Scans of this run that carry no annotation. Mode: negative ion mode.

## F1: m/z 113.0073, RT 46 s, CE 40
data = [(51.066,100),(53.160,100),(51.704,97),(51.413,94)]

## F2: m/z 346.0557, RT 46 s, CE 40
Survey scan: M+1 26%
data = [(346.061,100),(78.959,92),(215.215,67),(215.232,50),(215.178,48),(96.970,47),(301.005,43),(94.132,41),(199.004,37)]

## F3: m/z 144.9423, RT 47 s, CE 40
data = [(62.374,100),(113.593,61),(91.601,60),(112.567,56),(130.555,56)]

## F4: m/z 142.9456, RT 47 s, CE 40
data = [(68.001,100),(62.391,94),(61.108,91),(106.106,87),(104.461,87),(105.563,83)]

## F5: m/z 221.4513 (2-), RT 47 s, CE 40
data = [(192.928,100),(217.590,64),(174.920,39),(206.025,30),(191.000,25),(103.920,21),(202.916,18),(184.878,18),(300.980,17),(176.935,15),(158.924,15),(92.995,14),(202.890,14),(87.925,11),(375.220,10),(143.751,10),(62.031,10),(301.011,10),(108.630,9),(118.900,9),(62.429,9),(60.184,8)]

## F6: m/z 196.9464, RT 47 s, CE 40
data = [(182.022,100),(140.950,98),(96.960,71),(152.893,68),(112.955,66),(152.951,56),(168.947,52),(123.007,35),(166.998,33),(124.956,27),(168.963,25),(112.986,21),(153.056,14),(152.908,13),(196.943,12),(138.032,12),(94.946,12),(151.062,12),(78.958,9),(184.139,6)]

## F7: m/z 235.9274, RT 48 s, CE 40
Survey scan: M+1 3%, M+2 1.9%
data = [(217.460,100),(62.375,24),(103.920,22),(102.948,18),(98.027,14),(71.326,13),(55.627,12)]

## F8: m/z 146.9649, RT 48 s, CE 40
data = [(87.296,100),(107.450,96),(51.363,93),(121.165,93),(89.422,91),(50.234,86)]

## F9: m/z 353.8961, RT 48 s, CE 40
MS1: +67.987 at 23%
data = [(218.101,100),(300.980,21),(119.774,16),(78.823,13),(85.855,13),(61.488,12)]

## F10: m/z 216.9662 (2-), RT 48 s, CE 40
data = [(146.962,100),(300.976,71),(62.389,59),(148.950,53),(72.083,40),(301.009,40),(233.848,39),(281.897,38),(356.320,34),(212.536,34),(63.850,32),(58.178,32),(101.125,32),(246.025,30)]

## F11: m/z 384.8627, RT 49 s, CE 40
data = [(216.120,100),(216.146,88),(300.977,42),(112.986,35),(301.010,23),(73.957,20),(109.132,20),(321.273,19),(68.100,18),(158.882,18)]

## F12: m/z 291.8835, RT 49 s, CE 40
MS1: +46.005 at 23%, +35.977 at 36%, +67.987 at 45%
data = [(220.105,100),(220.131,68),(263.871,45),(103.919,37),(146.160,36),(166.931,33)]

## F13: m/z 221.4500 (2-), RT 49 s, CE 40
data = [(192.928,100),(174.917,51),(103.920,29),(202.914,20),(202.890,18),(206.024,17),(92.995,15),(191.000,14),(300.994,13),(202.992,12),(294.120,11),(158.924,11),(287.532,10),(67.579,10),(235.005,10),(252.004,10),(125.797,10),(131.796,9),(150.761,9),(87.925,9),(113.001,9),(217.947,8)]

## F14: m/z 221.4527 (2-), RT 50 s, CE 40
data = [(192.929,100),(174.918,53),(206.024,29),(202.890,22),(191.002,18),(103.920,17),(176.935,16),(202.915,14),(158.924,13),(184.879,11),(389.806,11),(203.834,11),(88.910,10),(159.056,9),(95.306,9),(53.755,8),(217.957,8)]

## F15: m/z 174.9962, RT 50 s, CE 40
data = [(146.960,100),(118.965,31)]

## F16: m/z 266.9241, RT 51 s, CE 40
data = [(219.991,100),(220.016,55),(220.847,41),(164.943,30),(57.008,27)]

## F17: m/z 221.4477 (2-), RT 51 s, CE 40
data = [(192.929,100),(217.411,69),(174.917,49),(206.023,22),(203.834,18),(300.995,17),(202.889,16),(202.914,15),(62.374,13),(103.920,12),(191.001,12),(158.871,11),(152.979,10),(177.912,10),(401.705,10),(82.918,9),(61.153,9),(108.765,9),(110.491,9),(142.334,9),(62.377,8)]

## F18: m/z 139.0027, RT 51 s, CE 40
data = [(62.363,100),(59.254,77),(120.538,76),(92.777,72),(56.859,67),(107.507,66),(60.819,63)]

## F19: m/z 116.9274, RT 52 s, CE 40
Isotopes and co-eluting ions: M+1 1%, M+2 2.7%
data = [(116.927,100),(99.926,23),(95.001,9)]

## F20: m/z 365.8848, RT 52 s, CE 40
data = [(214.932,100),(300.997,26),(174.958,15),(62.985,9),(272.853,8),(189.165,8),(136.843,8),(107.084,8),(74.070,7),(155.928,7)]

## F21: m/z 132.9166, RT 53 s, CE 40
data = [(62.345,100),(127.775,79),(50.823,77),(92.894,74)]

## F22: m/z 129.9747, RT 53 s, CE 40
data = [(65.500,100),(82.465,93),(75.237,91)]

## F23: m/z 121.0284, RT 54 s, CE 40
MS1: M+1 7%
data = [(121.028,100),(53.885,5),(99.848,5),(63.621,4),(53.103,4)]

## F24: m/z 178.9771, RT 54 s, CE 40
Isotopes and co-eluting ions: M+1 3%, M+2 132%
data = [(134.987,100),(90.997,42),(178.979,36),(150.953,16),(122.958,5),(59.013,3)]

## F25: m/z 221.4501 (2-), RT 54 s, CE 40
data = [(192.928,100),(174.918,56),(184.878,28),(202.915,27),(92.995,17),(206.023,16),(176.935,16),(191.000,15),(202.889,12),(158.923,12),(118.898,11),(156.908,11),(168.668,11),(191.610,9),(186.611,8)]

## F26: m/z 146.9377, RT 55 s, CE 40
data = [(62.379,100),(54.898,67),(92.296,66),(79.393,66),(85.789,62),(79.875,62),(75.788,58)]

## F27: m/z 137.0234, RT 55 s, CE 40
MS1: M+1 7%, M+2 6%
data = [(62.356,100),(59.817,66),(56.696,61),(82.206,58)]

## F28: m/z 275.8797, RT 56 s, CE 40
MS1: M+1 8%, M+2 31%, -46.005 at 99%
data = [(181.899,100),(219.260,88),(219.286,44),(229.875,27),(124.519,23),(122.553,23),(75.346,23),(98.479,22),(69.783,21)]

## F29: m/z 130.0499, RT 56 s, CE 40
data = [(62.387,100),(100.379,58),(88.184,58)]

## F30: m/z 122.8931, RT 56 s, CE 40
data = [(62.437,100),(114.095,38),(99.790,36),(74.744,33),(87.856,33)]

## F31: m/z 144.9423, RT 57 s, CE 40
data = [(51.782,100),(83.250,94),(60.660,84)]

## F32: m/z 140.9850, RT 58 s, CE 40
data = [(62.372,100),(82.915,66),(81.691,50),(101.655,49)]

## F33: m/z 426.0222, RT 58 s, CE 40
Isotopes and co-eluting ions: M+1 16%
data = [(301.008,100),(78.958,94),(300.971,94),(426.026,72),(297.789,56),(80.097,42)]

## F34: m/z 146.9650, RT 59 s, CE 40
data = [(62.437,100),(52.758,50),(134.359,48)]

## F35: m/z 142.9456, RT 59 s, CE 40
data = [(62.393,100),(75.310,59),(58.592,56),(73.052,53),(80.348,52)]

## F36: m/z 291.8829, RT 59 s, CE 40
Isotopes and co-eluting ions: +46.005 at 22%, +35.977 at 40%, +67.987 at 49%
data = [(216.133,100),(244.260,70),(210.797,64),(94.113,63),(65.940,62),(203.813,62),(216.149,57)]

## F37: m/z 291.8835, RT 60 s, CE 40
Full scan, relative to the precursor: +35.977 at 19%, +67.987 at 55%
data = [(216.069,100),(62.387,12),(263.872,11),(285.447,11),(111.232,10),(84.858,9)]

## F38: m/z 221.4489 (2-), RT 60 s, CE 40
data = [(192.928,100),(174.918,47),(191.000,23),(206.024,22),(202.915,18),(176.935,13),(300.980,13),(202.889,12),(92.995,12),(203.833,12),(123.242,11),(184.877,11),(217.917,10),(53.678,10),(368.842,10),(391.026,9),(96.762,9)]

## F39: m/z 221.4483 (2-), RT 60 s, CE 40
data = [(192.929,100),(174.919,45),(206.023,22),(193.929,12),(202.916,12),(103.920,11),(202.890,11),(203.834,11),(89.276,9),(217.939,9),(90.924,9),(102.798,8),(82.890,8),(50.128,8),(55.736,7),(66.692,7)]

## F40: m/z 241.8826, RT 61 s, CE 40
data = [(78.958,100),(103.920,84),(117.099,35),(91.101,32),(60.919,31),(217.274,30),(153.155,29),(135.844,29)]

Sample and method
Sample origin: Triticum aestivum
MS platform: Thermo Q Exactive HF-X Orbitrap
Sample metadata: material: grain; strain: Zhengmai 7698; extract: 80% methanol; method: negative polarity, C18; chromatography: Reversed phase; Thermo Hypersil GOLD C18 (100 x 2.1mm, 1.9um); cultivar: ZM7698
Project: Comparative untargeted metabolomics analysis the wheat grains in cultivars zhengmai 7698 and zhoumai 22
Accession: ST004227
